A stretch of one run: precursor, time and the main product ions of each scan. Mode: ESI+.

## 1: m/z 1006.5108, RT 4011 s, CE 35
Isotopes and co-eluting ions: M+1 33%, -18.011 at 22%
307.895:66 479.376:30 519.464:35 585.315:142 617.851:46 798.336:46 826.432:92 844.369:79 859.559:76 877.416:90 928.600:55 970.322:51 987.824:291 988.429:999

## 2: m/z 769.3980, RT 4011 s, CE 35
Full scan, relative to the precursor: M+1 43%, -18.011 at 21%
323.091:273 395.335:301 597.142:326 607.404:999 617.047:327 660.237:326 661.445:438 687.092:613 688.802:345 723.507:387 733.306:612 741.682:408 750.940:837 751.784:829

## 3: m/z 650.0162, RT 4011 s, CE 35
195.139:389 271.233:492 387.344:688 395.313:318 492.374:402 561.560:551 575.274:331 589.584:319 613.873:582 617.515:378 619.405:395 631.395:729 632.513:999 640.228:515

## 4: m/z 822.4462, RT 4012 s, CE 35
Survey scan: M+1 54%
445.461:365 463.336:456 499.444:182 571.357:125 607.315:999 684.591:64 702.096:73 751.307:86 755.417:117 768.994:135 778.531:147 786.449:99 803.901:149 809.110:96

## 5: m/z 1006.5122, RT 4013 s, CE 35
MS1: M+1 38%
307.942:163 544.623:39 563.345:41 645.513:43 686.381:27 714.883:33 764.438:53 787.416:87 818.987:49 844.164:128 918.009:72 962.314:32 979.475:33 988.189:999

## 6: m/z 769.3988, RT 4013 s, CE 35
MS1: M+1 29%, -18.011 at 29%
313.301:94 341.358:120 346.105:84 413.466:101 459.134:102 463.296:237 589.516:242 607.420:661 635.581:176 693.331:87 711.334:168 728.076:192 733.319:437 751.235:999

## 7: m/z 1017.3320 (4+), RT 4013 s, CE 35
307.630:443 308.296:719 309.177:343 707.458:373 708.348:223 765.993:260 837.418:591 854.422:341 855.415:999 888.195:236 971.558:225 973.316:213 981.382:454 999.345:725

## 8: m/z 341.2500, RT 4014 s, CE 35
172.924:12 240.289:12 307.245:50 324.753:126 325.358:999

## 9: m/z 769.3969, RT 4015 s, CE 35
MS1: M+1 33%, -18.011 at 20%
395.371:142 483.309:121 507.372:173 511.363:160 589.215:155 607.415:394 615.259:153 637.389:135 656.997:175 727.067:120 733.151:198 739.271:174 751.207:999 755.962:176

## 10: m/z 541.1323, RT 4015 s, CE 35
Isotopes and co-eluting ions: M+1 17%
164.962:160 211.095:254 228.984:612 231.151:484 255.099:999 273.139:403 311.069:161 341.120:200 359.087:277 377.111:760 443.026:155 481.330:226 522.206:243 523.208:514

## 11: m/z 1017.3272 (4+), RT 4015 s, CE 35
308.004:519 462.173:99 469.984:135 530.655:140 707.288:146 726.223:206 837.018:430 837.732:172 854.191:181 855.331:999 870.509:102 981.306:153 999.178:151 999.805:100

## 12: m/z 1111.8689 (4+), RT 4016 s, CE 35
463.743:141 596.628:86 639.427:107 648.580:139 704.799:60 810.033:138 863.436:65 936.407:111 965.890:78 1012.486:127 1037.464:70 1364.103:75 1518.378:999 1519.007:81

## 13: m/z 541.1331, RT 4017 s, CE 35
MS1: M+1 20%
187.135:157 211.135:325 229.102:232 231.035:786 237.014:221 255.106:999 273.091:764 322.911:222 341.355:181 359.009:318 377.093:928 467.324:231 522.249:255 523.195:820

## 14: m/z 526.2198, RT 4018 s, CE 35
180.982:353 271.107:269 281.155:217 295.174:308 323.395:514 408.215:308 434.360:442 437.161:322 466.540:325 467.391:266 482.371:412 484.301:234 494.063:999 508.407:437

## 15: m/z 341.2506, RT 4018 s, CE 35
109.002:46 121.019:30 134.958:26 137.065:20 148.981:15 161.073:26 162.999:14 172.979:18 247.268:41 253.249:15 283.106:61 299.241:19 305.233:36 323.200:999

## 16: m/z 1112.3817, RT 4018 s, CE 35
470.275:91 591.703:130 613.080:94 648.219:574 691.009:119 704.948:999 705.898:90 810.112:112 821.278:209 859.861:258 950.598:139 983.271:156 1012.697:720 1050.412:120

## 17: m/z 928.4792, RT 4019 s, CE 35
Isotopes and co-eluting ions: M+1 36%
627.192:21 645.390:87 676.677:17 677.518:129 731.393:16 748.280:91 765.813:86 766.418:999 790.420:29 808.170:19 856.453:17 874.367:47 892.345:58 910.337:43

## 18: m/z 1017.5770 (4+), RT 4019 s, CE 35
308.114:174 640.573:239 725.939:328 744.660:115 837.248:416 851.008:116 855.207:999 892.361:130 942.709:199 970.710:141 971.461:140 999.632:215 1126.271:297 1203.342:194

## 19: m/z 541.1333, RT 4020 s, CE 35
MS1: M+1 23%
183.141:239 210.996:250 227.149:193 229.001:310 231.182:797 255.079:999 273.102:319 314.913:199 341.185:193 359.095:711 377.135:679 481.060:220 522.347:166 523.326:349

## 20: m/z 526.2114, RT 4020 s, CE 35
315.359:217 378.354:166 393.173:146 396.257:317 412.103:130 435.119:194 468.316:312 480.345:174 482.335:249 490.268:214 493.757:185 496.474:184 508.372:999 509.302:172

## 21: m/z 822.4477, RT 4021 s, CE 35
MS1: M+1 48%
297.149:103 353.671:86 360.879:91 417.210:91 446.781:76 464.444:236 495.276:70 519.203:90 603.099:130 608.443:999 661.608:135 752.285:216 761.428:119 787.799:112

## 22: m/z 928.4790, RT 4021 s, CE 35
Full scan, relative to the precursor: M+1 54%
627.441:17 645.396:66 659.316:12 676.845:12 677.483:97 731.489:11 748.290:82 766.297:999 790.431:31 808.188:22 856.417:14 874.430:43 892.534:58 910.425:17

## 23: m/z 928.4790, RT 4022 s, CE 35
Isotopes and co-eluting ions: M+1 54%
628.380:20 646.411:39 660.404:25 677.411:33 678.516:120 749.398:93 766.337:210 767.348:999 791.503:53 809.428:21 857.335:39 875.376:55 893.520:72 911.502:33

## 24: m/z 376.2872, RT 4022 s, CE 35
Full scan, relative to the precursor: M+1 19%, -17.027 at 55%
123.049:200 205.962:165 208.893:154 216.959:131 223.999:152 227.218:195 287.940:136 310.101:169 326.687:333 345.878:187 348.208:159 358.321:999 359.193:520 366.425:190

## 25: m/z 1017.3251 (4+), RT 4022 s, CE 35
308.155:265 707.651:201 725.377:254 726.143:158 784.650:203 836.319:367 837.685:222 854.234:999 855.379:459 886.943:259 887.706:237 973.507:157 998.292:230 998.895:143

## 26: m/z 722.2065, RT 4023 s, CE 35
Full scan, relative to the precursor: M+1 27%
281.231:70 377.213:94 415.393:60 427.267:95 540.359:161 541.087:999 574.650:62 593.403:45 630.477:47 645.590:74 677.419:54 703.605:113 704.517:289 713.259:77

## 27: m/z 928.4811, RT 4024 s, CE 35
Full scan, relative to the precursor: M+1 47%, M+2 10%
627.512:12 645.424:64 677.342:127 731.491:12 748.360:76 766.414:999 790.480:34 808.556:11 856.332:17 874.503:42 892.378:50 910.327:21

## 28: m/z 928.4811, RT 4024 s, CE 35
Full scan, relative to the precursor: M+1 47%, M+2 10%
628.366:11 646.447:56 677.762:55 678.453:88 748.684:26 749.501:86 766.519:229 767.382:999 791.530:52 809.457:21 857.188:19 875.506:42 893.477:53 911.367:21

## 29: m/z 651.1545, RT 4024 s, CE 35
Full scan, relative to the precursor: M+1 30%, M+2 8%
271.067:999 272.040:983 312.959:25 404.293:18 421.457:20 433.069:24 434.050:50 475.550:30 476.231:65 519.148:235 520.226:959 565.549:35 566.174:49 633.291:16

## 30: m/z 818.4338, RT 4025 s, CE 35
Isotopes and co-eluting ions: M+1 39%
481.374:93 517.210:77 595.470:139 606.411:97 617.674:125 661.708:65 736.860:61 755.842:71 771.269:139 773.029:64 774.086:95 782.212:92 799.630:239 800.283:999

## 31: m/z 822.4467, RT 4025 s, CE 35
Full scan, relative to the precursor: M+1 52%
444.446:140 445.053:230 463.334:191 464.213:524 590.097:211 605.694:140 607.635:986 608.410:999 625.123:130 651.206:204 752.634:395 770.268:266 777.056:249 793.213:159

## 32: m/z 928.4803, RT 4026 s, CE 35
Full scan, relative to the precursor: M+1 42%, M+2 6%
645.513:16 646.392:65 677.249:34 678.443:139 749.370:83 766.457:225 767.384:999 790.886:21 791.625:38 809.316:33 857.293:21 875.430:61 893.490:101 911.278:22

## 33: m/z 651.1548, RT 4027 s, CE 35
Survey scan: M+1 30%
270.995:907 272.152:948 301.726:16 433.215:35 434.255:38 476.148:35 502.029:23 519.226:289 520.221:999 566.090:128 607.495:20 633.944:27 634.685:23 643.942:13

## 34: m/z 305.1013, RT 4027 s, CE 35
202.985:999 287.072:23

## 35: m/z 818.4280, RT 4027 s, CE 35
286.958:186 402.124:67 450.320:81 484.236:61 485.063:85 531.438:64 626.538:87 727.413:89 728.024:64 742.951:74 772.596:61 800.121:999 801.568:215 802.187:114

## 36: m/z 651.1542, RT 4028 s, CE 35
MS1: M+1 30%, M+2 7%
271.056:999 313.236:13 403.269:18 433.004:47 475.127:24 501.180:11 519.071:610 565.180:51 633.256:15

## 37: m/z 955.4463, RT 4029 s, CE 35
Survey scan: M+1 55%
672.415:65 704.278:48 775.314:110 793.335:999 835.237:24 871.244:10 901.480:33 919.406:60 937.358:26

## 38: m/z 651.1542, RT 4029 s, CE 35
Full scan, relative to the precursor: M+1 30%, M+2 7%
271.070:996 272.022:999 314.098:25 404.055:32 433.286:35 434.183:80 476.282:45 502.020:16 519.069:247 520.153:841 565.600:44 566.320:37 571.183:25 633.937:41

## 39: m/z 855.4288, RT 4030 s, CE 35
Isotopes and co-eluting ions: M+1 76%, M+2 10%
570.492:20 572.280:22 586.520:17 604.304:154 658.397:23 675.249:89 693.355:999 717.348:12 735.440:11 771.500:13 783.389:20 801.452:46 819.171:42 837.392:38

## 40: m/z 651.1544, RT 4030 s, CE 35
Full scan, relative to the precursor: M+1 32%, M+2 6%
271.109:999 313.216:11 403.206:26 433.123:38 475.081:32 501.133:21 519.067:600 565.196:53 633.264:13

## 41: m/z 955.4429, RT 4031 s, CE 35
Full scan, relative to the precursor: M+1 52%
561.119:10 672.290:88 704.455:62 758.387:11 775.260:112 793.324:999 817.525:22 835.488:14 859.348:11 901.409:32 919.365:59 937.380:43

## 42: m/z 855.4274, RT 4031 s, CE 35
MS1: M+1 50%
554.546:12 570.457:17 572.285:46 604.362:137 657.362:11 675.457:70 693.298:999 717.435:23 734.816:11 771.347:10 783.007:11 801.428:27 819.313:36 837.315:27

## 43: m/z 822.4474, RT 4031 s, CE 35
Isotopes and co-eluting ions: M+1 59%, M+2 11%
464.311:89 502.389:84 527.526:94 605.209:85 607.269:306 608.304:999 657.492:67 689.836:94 749.514:79 752.392:257 765.510:71 770.249:101 779.410:102 805.283:102

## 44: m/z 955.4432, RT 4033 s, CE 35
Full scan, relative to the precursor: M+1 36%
672.424:55 704.307:45 775.400:105 793.252:999 835.295:22 883.379:14 901.380:25 919.442:58 937.419:41

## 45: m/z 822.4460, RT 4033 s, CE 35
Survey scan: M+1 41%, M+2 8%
313.023:42 361.248:41 445.474:253 463.367:352 479.019:39 588.947:56 607.403:999 719.079:36 730.371:41 751.492:174 760.306:60 772.226:48 786.527:108 804.324:158

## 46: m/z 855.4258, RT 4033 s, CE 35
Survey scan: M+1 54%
572.275:38 604.352:146 658.330:12 675.327:57 693.307:999 717.310:17 735.389:14 783.547:14 801.500:37 819.384:33 837.283:18

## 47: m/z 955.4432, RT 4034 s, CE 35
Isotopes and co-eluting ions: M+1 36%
672.688:11 673.337:69 704.752:18 705.398:49 775.344:21 776.456:132 793.372:202 794.324:999 818.461:13 836.273:23 884.437:14 902.320:41 920.372:77 938.468:22

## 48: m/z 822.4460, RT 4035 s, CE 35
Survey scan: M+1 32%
250.909:58 445.404:55 463.304:268 589.413:54 607.297:999 660.429:92 738.274:73 746.386:57 751.466:71 769.047:106 798.555:55 803.120:103 803.997:58 805.366:60

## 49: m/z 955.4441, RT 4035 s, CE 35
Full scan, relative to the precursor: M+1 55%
655.368:14 672.377:18 673.394:55 705.495:46 775.589:31 776.453:85 793.449:244 794.322:999 818.410:15 836.270:29 884.540:14 902.423:34 920.588:87 938.376:35

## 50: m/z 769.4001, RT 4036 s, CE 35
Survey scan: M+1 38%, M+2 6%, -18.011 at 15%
270.927:109 413.440:77 463.402:83 467.407:119 589.422:106 607.331:685 623.360:148 639.606:102 665.383:120 715.301:103 725.172:104 733.396:332 751.293:999 760.214:125

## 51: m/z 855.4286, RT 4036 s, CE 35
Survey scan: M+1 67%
571.459:12 572.262:15 573.472:26 604.382:29 605.383:92 659.426:10 676.286:91 693.249:97 694.370:999 721.324:16 736.255:11 784.494:21 802.460:32 820.304:34

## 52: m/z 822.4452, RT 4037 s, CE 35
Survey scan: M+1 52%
463.405:476 563.071:55 589.221:130 607.298:999 659.608:90 660.400:62 748.614:78 751.249:224 765.634:185 768.914:105 769.564:100 783.943:116 787.641:76 804.646:54

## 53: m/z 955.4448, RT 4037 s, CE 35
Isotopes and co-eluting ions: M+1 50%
655.379:11 673.418:52 704.334:21 705.262:52 775.314:21 776.398:109 793.416:242 794.359:999 818.719:13 835.678:15 836.431:23 902.460:50 920.362:59 938.437:49

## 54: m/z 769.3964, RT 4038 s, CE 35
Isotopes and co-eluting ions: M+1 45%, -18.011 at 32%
273.167:114 395.215:150 503.217:126 509.212:180 571.570:217 594.377:97 607.302:379 649.503:100 653.467:134 671.634:113 706.062:124 733.270:300 741.228:120 751.296:999

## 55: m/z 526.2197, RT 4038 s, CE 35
254.019:243 308.122:384 374.228:323 386.962:404 392.254:971 438.285:294 451.975:364 484.791:343 490.424:464 496.552:335 498.404:307 505.386:360 508.082:999 509.044:884

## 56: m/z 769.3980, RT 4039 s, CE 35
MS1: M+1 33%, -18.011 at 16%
308.271:152 357.189:134 407.443:129 463.369:491 481.129:293 498.927:209 531.368:213 581.050:230 607.460:999 621.558:163 689.434:265 733.167:472 742.930:125 751.150:856

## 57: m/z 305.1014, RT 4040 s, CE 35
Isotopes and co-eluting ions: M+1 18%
203.016:999 287.172:14

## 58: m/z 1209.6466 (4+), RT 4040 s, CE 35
447.316:129 553.173:118 681.729:124 765.237:137 882.729:232 886.596:85 930.487:69 1029.090:91 1046.151:173 1077.274:140 1191.304:90 1475.594:999 1476.408:332 1532.111:113

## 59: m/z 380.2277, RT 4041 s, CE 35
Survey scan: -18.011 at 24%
117.925:45 202.091:62 217.963:65 264.303:42 277.254:49 295.305:84 302.319:63 320.053:162 321.323:57 334.220:60 344.338:76 361.664:319 362.446:999 363.288:245

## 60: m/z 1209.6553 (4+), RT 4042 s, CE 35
894.260:159 1036.665:249 1045.466:296 1080.469:168 1261.275:619 1355.213:179 1387.240:210 1390.396:145 1421.193:147 1426.903:539 1475.977:999 1476.579:217 1516.152:220 1836.285:284

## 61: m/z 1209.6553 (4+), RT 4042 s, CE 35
884.487:55 1054.853:60 1102.926:74 1163.603:155 1255.970:88 1261.581:105 1349.737:83 1394.208:103 1437.275:83 1451.084:60 1459.785:72 1470.415:374 1476.321:999 1756.786:69

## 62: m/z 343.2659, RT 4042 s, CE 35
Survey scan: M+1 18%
307.265:24 325.196:999 326.203:14

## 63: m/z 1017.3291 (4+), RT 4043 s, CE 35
307.668:171 308.319:291 461.412:218 481.351:185 726.273:375 836.179:181 837.497:255 852.381:207 854.620:424 955.238:209 957.207:203 973.527:286 999.272:999 1653.931:203

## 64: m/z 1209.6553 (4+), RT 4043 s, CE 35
501.847:253 734.226:217 1047.305:215 1212.409:421 1251.926:149 1255.072:268 1261.344:249 1293.769:173 1355.562:158 1367.140:223 1427.233:320 1470.339:208 1475.479:303 1476.087:999

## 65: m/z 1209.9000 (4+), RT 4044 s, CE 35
606.436:149 993.423:637 1029.033:210 1047.596:159 1075.559:189 1079.602:138 1080.515:999 1190.704:169 1191.616:231 1222.267:147 1261.212:532 1355.568:583 1476.035:814 1756.616:260

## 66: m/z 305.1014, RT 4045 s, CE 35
203.003:999 287.101:17

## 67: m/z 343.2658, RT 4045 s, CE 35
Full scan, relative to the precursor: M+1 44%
240.204:13 247.230:13 307.298:44 314.380:10 325.247:999

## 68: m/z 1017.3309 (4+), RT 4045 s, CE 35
308.308:967 460.952:263 461.798:239 687.577:377 689.243:349 715.750:392 819.756:296 854.588:999 855.415:346 942.719:312 980.719:291 982.578:775 998.215:620 999.194:278

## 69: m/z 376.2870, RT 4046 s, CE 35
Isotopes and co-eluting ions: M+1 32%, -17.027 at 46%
124.903:185 143.812:156 151.028:138 165.028:265 225.207:138 227.139:130 247.143:111 265.154:121 278.887:184 327.009:154 330.221:175 341.282:206 358.004:776 359.201:999

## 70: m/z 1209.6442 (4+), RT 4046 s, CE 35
815.229:127 1054.448:288 1148.377:128 1163.115:164 1261.099:999 1347.967:137 1393.139:188 1394.926:140 1426.760:485 1427.586:130 1464.270:151 1476.084:969 1815.255:145 1990.690:164

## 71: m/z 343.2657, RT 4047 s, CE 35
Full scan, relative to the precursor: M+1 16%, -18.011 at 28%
123.143:12 240.219:15 247.250:12 255.107:11 269.188:11 307.252:35 314.332:17 315.365:19 325.233:999

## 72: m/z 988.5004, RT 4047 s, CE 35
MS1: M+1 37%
501.404:30 661.329:69 679.460:615 697.254:150 733.444:20 751.598:35 790.525:25 808.392:157 826.294:999 841.370:100 859.425:88 904.506:37 913.499:42 970.302:65

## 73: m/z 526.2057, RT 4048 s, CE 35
212.040:197 321.913:180 351.302:209 354.174:235 366.145:163 375.131:143 389.267:479 433.209:338 444.786:143 468.412:400 480.344:216 481.245:139 507.532:243 508.220:999

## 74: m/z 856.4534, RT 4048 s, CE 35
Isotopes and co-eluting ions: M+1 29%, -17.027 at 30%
448.141:57 497.317:296 519.080:82 605.584:60 647.763:53 676.369:226 693.664:219 694.557:999 717.377:71 745.239:63 781.510:68 820.525:62 821.162:117 838.288:137

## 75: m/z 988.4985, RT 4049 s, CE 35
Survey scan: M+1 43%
501.354:25 576.550:14 661.350:46 679.360:545 697.410:109 751.619:33 790.450:15 808.436:134 826.343:999 841.295:78 859.251:116 904.247:20 913.515:32 970.404:34

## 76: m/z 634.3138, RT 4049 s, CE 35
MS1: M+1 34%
209.098:161 234.974:46 274.120:26 301.136:29 313.254:83 327.379:40 359.261:961 385.186:71 402.188:169 413.353:65 488.183:130 505.163:999 559.321:134 616.263:46

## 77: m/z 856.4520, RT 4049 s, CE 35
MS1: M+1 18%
530.246:97 548.966:57 573.465:79 605.335:166 659.178:158 676.165:51 694.278:999 694.947:87 764.122:54 767.433:68 798.475:52 802.607:101 813.147:84 838.225:148

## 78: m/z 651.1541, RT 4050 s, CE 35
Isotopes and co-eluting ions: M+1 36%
271.158:999 272.093:860 367.127:28 404.254:50 432.877:24 434.172:125 476.390:31 484.223:19 502.164:27 519.245:229 520.148:844 566.193:64 608.280:18 634.266:19

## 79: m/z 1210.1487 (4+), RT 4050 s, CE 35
1047.341:335 1102.810:179 1171.037:196 1240.946:148 1254.685:253 1261.536:178 1331.824:120 1355.418:218 1387.474:131 1469.713:125 1475.979:999 1476.590:306 1560.265:146 1716.306:160

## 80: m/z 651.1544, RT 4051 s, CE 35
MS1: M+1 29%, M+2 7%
271.034:999 403.177:22 433.214:48 475.223:28 501.134:14 519.144:580 565.147:72 607.133:16 633.181:14

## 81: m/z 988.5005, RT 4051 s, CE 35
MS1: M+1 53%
501.448:24 576.303:20 661.376:57 679.390:513 697.297:111 738.480:12 751.463:34 790.515:28 808.368:131 826.326:999 841.266:86 859.249:66 913.454:27 970.435:55

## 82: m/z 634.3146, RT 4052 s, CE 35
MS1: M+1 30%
208.984:126 274.149:41 291.283:27 301.111:28 313.189:33 359.227:690 385.341:73 402.311:171 413.282:50 437.303:37 488.361:129 505.152:999 559.302:109 616.206:46

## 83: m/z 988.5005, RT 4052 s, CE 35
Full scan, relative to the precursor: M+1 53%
502.378:28 662.568:46 679.317:187 680.388:515 697.328:63 698.349:117 791.418:27 809.380:134 826.607:327 827.476:999 841.552:27 842.240:76 860.297:64 971.368:82

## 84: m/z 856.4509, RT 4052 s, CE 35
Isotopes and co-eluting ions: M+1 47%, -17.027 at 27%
353.248:159 497.356:110 552.238:65 605.352:84 625.432:70 670.702:99 680.736:141 692.902:58 694.281:999 709.357:67 718.560:109 738.618:80 798.174:54 820.362:128

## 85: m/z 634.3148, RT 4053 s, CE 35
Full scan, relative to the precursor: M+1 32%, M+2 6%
209.102:114 235.169:36 274.066:56 313.152:41 327.331:25 359.276:810 385.139:138 402.184:180 413.439:22 437.248:32 488.216:154 505.169:999 559.403:106 616.189:47

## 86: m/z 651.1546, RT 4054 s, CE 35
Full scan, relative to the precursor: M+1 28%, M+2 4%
271.126:999 313.113:11 403.087:27 433.128:36 475.093:32 501.060:22 519.167:606 565.005:54 633.089:14

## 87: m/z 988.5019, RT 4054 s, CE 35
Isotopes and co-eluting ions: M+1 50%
662.508:56 679.386:187 680.386:461 697.437:39 698.357:123 752.495:38 791.423:30 809.466:112 826.572:350 827.394:999 842.385:66 860.333:80 914.639:25 971.474:73

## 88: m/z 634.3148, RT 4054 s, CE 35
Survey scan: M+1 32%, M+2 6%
208.954:113 210.094:60 359.222:369 360.257:622 386.321:76 402.158:125 403.280:146 414.236:49 489.205:105 505.353:285 506.315:999 560.418:90 591.125:45 617.297:91

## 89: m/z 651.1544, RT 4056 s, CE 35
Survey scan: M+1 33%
271.053:999 313.203:11 403.175:34 433.076:41 475.086:45 501.129:18 519.050:647 565.172:58

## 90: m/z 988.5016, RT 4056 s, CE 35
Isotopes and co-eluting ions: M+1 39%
662.506:62 679.356:180 680.413:473 697.391:38 698.352:120 791.444:31 808.551:44 809.484:111 826.551:318 827.371:999 841.483:32 842.403:91 860.298:56 971.428:63

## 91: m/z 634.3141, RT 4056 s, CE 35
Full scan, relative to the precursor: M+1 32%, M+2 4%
209.159:65 303.139:49 304.227:51 359.161:328 360.235:615 386.314:74 402.213:79 403.257:157 414.198:71 489.354:67 505.378:266 506.328:999 560.299:162 617.231:112

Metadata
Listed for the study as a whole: Petroselinum crispum, blank sample
Mass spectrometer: LTQ-FT (Thermo Fisher Scientific)
Sample: treatment: greenhouse grown; organism: Petroselinum crispum; cultivar: Paramount; tissue: shoot
Project: LC-MS analysis of parsley
